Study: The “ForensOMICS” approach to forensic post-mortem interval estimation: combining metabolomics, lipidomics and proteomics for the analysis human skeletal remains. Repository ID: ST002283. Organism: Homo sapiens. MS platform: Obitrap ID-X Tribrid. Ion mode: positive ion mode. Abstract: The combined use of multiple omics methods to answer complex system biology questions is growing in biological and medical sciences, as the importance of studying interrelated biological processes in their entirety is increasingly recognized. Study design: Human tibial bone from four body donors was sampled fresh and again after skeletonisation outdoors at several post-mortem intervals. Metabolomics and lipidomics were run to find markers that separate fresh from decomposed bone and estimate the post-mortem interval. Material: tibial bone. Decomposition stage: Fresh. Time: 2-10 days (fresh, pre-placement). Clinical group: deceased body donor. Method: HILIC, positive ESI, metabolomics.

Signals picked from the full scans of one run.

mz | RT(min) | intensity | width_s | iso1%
224.1273 | 7.35 | 9.1e4 | 5 | -
460.3108 | 7.35 | 8.3e4 | 3 | -
533.7167 | 7.35 | 8.2e4 | 4 | -
349.1826 | 7.35 | 6.1e4 | 8 | -
584.3026 | 7.35 | 5.7e4 | 8 | -
661.4160 | 7.35 | 5.6e4 | 4 | -
270.1916 | 7.35 | 5.4e4 | 4 | -
496.2502 | 7.35 | 5.1e4 | 6 | -
285.1548 | 7.35 | 5.1e4 | 6 | -
126.0544 | 7.36 | 2.8e5 | 6 | -
144.9816 | 7.36 | 2.5e5 | 56 | -
608.3834 | 7.36 | 2.2e5 | 2 | -
199.1434 | 7.36 | 1.2e5 | 5 | -
595.3073 | 7.36 | 1.1e5 | 3 | -
703.0646 | 7.36 | 1.0e5 | 6 | -
416.2847 | 7.36 | 1.0e5 | 3 | -
313.1496 | 7.36 | 8.9e4 | 7 | -
656.5277 | 7.36 | 8.0e4 | 2 | -
124.0864 | 7.36 | 7.8e4 | 6 | -
949.7194 | 7.36 | 7.7e4 | 3 | -
553.7229 | 7.36 | 7.5e4 | 2 | 71
555.8530 | 7.36 | 7.1e4 | 2 | -
437.2349 | 7.36 | 6.8e4 | 2 | -
598.0830 | 7.36 | 5.8e4 | 4 | -
690.9913 | 7.36 | 5.6e4 | 5 | -
314.1336 | 7.36 | 5.3e4 | 7 | -
863.5337 | 7.36 | 5.3e4 | 4 | -
103.0861 | 7.36 | 5.2e4 | 7 | -
141.0765 | 7.37 | 2.8e5 | 5 | -
115.0861 | 7.37 | 7.8e4 | 3 | -
441.2084 | 7.38 | 7.9e4 | 5 | -
625.7273 | 7.38 | 6.0e4 | 8 | -
424.2185 | 7.38 | 5.0e4 | 5 | -
173.4594 | 7.39 | 1.5e5 | 5 | -
173.1027 | 7.39 | 9.6e4 | 5 | -
443.2240 | 7.39 | 6.6e4 | 6 | -
366.2019 | 7.40 | 8.1e4 | 5 | -
146.1170 | 7.42 | 6.8e4 | 6 | -
154.0969 | 7.43 | 1.5e5 | 4 | -
129.1017 | 7.45 | 2.6e5 | 4 | 11
